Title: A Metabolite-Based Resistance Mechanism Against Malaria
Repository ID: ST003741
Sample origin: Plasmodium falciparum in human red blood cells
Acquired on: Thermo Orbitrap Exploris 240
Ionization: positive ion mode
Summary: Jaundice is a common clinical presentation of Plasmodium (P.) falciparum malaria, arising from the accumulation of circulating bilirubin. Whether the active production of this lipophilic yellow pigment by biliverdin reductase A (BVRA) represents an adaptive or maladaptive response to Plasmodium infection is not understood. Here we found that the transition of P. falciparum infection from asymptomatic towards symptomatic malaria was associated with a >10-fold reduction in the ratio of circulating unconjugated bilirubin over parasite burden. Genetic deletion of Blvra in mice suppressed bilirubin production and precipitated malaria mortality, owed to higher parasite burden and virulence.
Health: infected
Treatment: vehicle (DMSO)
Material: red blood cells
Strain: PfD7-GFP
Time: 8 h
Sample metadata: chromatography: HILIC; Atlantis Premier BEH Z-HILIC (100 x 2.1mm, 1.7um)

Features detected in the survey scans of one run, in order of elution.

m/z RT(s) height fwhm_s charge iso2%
895.5836 988 2.0e5 9 - -
896.4072 988 1.7e5 6 - -
845.6042 988 1.5e5 6 - -
797.5798 989 4.4e5 11 - -
840.7228 989 4.4e5 11 - -
887.9386 989 3.4e5 26 1 -
798.6318 989 2.8e5 5 - -
839.7207 989 2.7e5 14 - -
794.2080 989 2.5e5 24 - -
837.2710 989 2.4e5 10 2 -
894.3481 989 2.2e5 28 - -
858.3937 989 1.9e5 6 - -
882.3521 989 1.7e5 9 - -
802.4729 989 1.7e5 4 - -
843.0550 990 4.0e5 6 - -
837.8867 990 3.4e5 6 - -
794.0495 990 2.5e5 9 - -
838.0527 991 3.7e5 18 - -
857.7690 991 2.4e5 9 - -
882.4090 991 2.3e5 12 - -
800.8928 991 1.6e5 6 - -
837.1095 992 2.8e5 10 - -
793.8913 992 2.6e5 17 - -
758.7003 992 2.5e5 18 - -
839.7761 992 2.4e5 62 - -
892.5864 992 2.1e5 9 - -
805.7923 992 1.6e5 6 - -
765.3533 992 1.5e5 16 - -
186.9806 992 1.5e5 36 - -
896.4669 993 3.3e5 12 - -
721.0484 993 2.8e5 9 - -
723.4308 993 2.3e5 20 - -
858.2812 993 2.2e5 24 - -
795.5793 993 2.2e5 6 - -
847.1649 993 2.2e5 15 - -
802.2598 993 2.2e5 11 - -
838.4979 993 2.0e5 10 - -
794.9986 993 2.0e5 9 - -
895.4063 993 1.7e5 9 - -
756.6505 993 1.7e5 9 - -
796.1048 994 5.1e5 18 - -
891.7036 994 4.7e5 19 - -
800.3126 994 2.7e5 5 - -
755.0494 994 2.4e5 11 - -
721.5260 994 2.1e5 25 - -
894.7022 994 1.9e5 10 - -
896.0555 994 1.8e5 6 - -
896.7585 994 1.5e5 9 - -
888.8210 994 1.4e5 7 - -
199.1801 994 1.4e5 9 - -
895.7564 994 1.3e5 6 - -
796.4745 995 3.9e5 12 - -
797.9470 995 3.6e5 22 - -
839.2200 995 2.2e5 6 - -
836.9449 995 2.0e5 6 - -
890.2927 995 1.7e5 16 - -
806.0047 995 1.2e5 8 - -
889.9991 995 5.3e5 12 - -
721.3827 995 5.1e5 15 - -
840.8323 995 3.5e5 30 - -
887.2898 995 2.6e5 9 - -
887.2328 995 2.5e5 22 - -
889.4064 995 2.4e5 4 - -
889.4667 995 2.4e5 16 - -
798.7890 995 2.4e5 18 - -
795.8930 995 2.2e5 10 - -
98.9613 995 1.2e5 14 - -
840.7233 996 3.6e5 7 - -
887.9968 996 2.6e5 15 - -
800.2609 996 2.6e5 6 - -
838.4431 996 2.4e5 7 - -
882.6852 996 2.0e5 10 - -
795.4207 996 2.0e5 9 - -
889.0564 996 1.9e5 14 - -
889.2918 996 1.5e5 10 - -
858.1701 996 1.3e5 7 - -
796.5791 997 2.1e5 5 - -
888.7041 997 1.9e5 20 - -
759.5508 998 5.7e5 10 - -
758.6003 998 5.4e5 7 - -
797.5272 998 5.1e5 9 - -
844.6628 998 4.6e5 15 - -
797.6847 998 3.3e5 21 - -
798.7358 998 2.4e5 7 - -
850.4994 998 2.2e5 7 - -
803.5220 998 2.1e5 6 - -
723.5255 998 1.9e5 9 - -
838.7760 999 3.7e5 50 - -
885.6875 999 2.9e5 12 - -
794.7359 999 2.6e5 9 - -
843.1655 999 2.5e5 8 - -
858.2273 999 2.5e5 7 - -
760.3489 999 2.2e5 15 - -
847.8855 999 1.6e5 10 - -
723.3827 1000 5.1e5 21 - -
758.3502 1000 4.7e5 14 - -
794.6300 1000 4.5e5 8 - -
794.9461 1000 4.0e5 11 - -
760.5993 1000 3.9e5 14 - -
758.2002 1000 3.6e5 18 - -
838.3843 1000 3.3e5 11 - -
758.1001 1000 2.9e5 14 - -
841.9432 1000 2.8e5 26 3 -
893.7029 1000 2.7e5 31 - -
839.1089 1000 2.5e5 6 - -
794.0509 1000 2.4e5 6 - -
803.6808 1000 1.7e5 7 - -
844.9965 1001 5.7e5 6 - -
842.9435 1001 5.6e5 18 - -
758.5000 1001 4.7e5 22 - -
841.8877 1001 4.5e5 5 - -
845.1087 1001 4.4e5 11 - -
889.6442 1001 4.3e5 6 - -
844.0545 1001 4.2e5 13 - -
795.3674 1001 4.1e5 10 - -
800.4194 1001 3.6e5 29 - -
800.6820 1001 3.5e5 21 - -
846.2755 1001 3.3e5 12 - -
847.9393 1001 2.5e5 19 - -
894.8783 1001 2.0e5 11 - -
893.4094 1002 5.9e5 7 - -
843.9988 1002 5.5e5 16 - -
892.4100 1002 5.0e5 11 - -
760.5492 1002 5.0e5 9 - -
894.6422 1002 4.9e5 8 - -
842.0529 1002 4.7e5 8 - -
850.2771 1002 4.6e5 13 - -
846.2186 1002 4.3e5 8 - -
758.6501 1002 4.3e5 15 - -
758.2498 1002 4.1e5 12 - -
892.4690 1002 3.6e5 20 - -
894.5253 1002 3.3e5 18 - -
892.5277 1002 3.3e5 11 - -
799.7356 1002 3.1e5 9 - -
839.3862 1002 3.1e5 7 - -
760.7503 1002 3.1e5 8 - -
94.0448 1002 3.0e5 7 - -
804.4706 1002 2.8e5 8 - -
895.9941 1002 2.8e5 9 - -
839.6654 1002 2.7e5 56 3 -
795.3131 1002 2.7e5 11 - -
839.2758 1002 2.6e5 24 - -
806.7874 1002 2.5e5 9 - -
894.7605 1002 2.3e5 15 - -
890.1739 1002 2.2e5 13 - -
800.7883 1002 2.1e5 20 - -
225.9862 1002 1.7e5 5 - -
241.9993 1003 5.8e5 7 - -
842.9991 1003 5.5e5 14 - -
800.5772 1003 4.8e5 13 1 -
844.1088 1003 4.7e5 8 - -
337.9689 1003 4.5e5 8 - -
846.4961 1003 4.4e5 4 - -
760.4989 1003 3.9e5 15 - -
840.0535 1003 3.6e5 9 - -
804.3141 1003 3.3e5 10 - -
846.4411 1003 3.2e5 9 2 -
192.0615 1003 3.1e5 8 - -
850.0527 1003 2.8e5 25 - -
851.2164 1003 2.7e5 4 - -
423.9543 1003 2.6e5 7 - -
848.3843 1003 2.5e5 9 - -
795.4720 1003 2.5e5 16 - -
851.4422 1003 2.4e5 19 - -
760.6976 1003 2.3e5 11 - -
339.9664 1003 2.2e5 5 - -
885.3493 1003 2.1e5 17 - -
802.1024 1003 2.1e5 12 - -
123.0401 1003 2.0e5 5 - -
851.6104 1003 2.0e5 5 - -
309.9741 1003 1.9e5 5 - -
806.5758 1003 1.9e5 7 - -
378.9956 1003 1.7e5 5 - -
848.5500 1003 1.5e5 7 - -
892.3515 1004 6.1e5 22 - -
838.3309 1004 4.1e5 13 - -
800.8398 1004 4.0e5 11 1 -
846.6075 1004 3.8e5 8 - -
894.5834 1004 3.5e5 11 - -
805.6350 1004 3.5e5 27 - -
801.9430 1004 3.4e5 10 - -
805.5250 1004 3.1e5 10 - -
805.3661 1004 2.9e5 9 - -
845.2746 1004 2.8e5 8 - -
804.3643 1004 2.3e5 9 - -
756.6003 1004 2.1e5 21 - -
793.9477 1004 2.0e5 7 - -
847.3306 1004 1.9e5 6 - -
801.2587 1004 1.9e5 8 - -
146.0296 1004 1.8e5 6 - -
291.9760 1004 1.6e5 7 - -
798.5257 1005 5.6e5 16 - -
800.3678 1005 5.5e5 7 - -
844.8864 1005 4.2e5 17 3 -
893.7601 1005 4.0e5 7 - -
898.9355 1005 4.0e5 9 - -
845.1635 1005 3.9e5 7 1 -
795.9985 1005 3.8e5 6 - -
894.8210 1005 3.7e5 8 1 -
799.8932 1005 2.9e5 13 - -
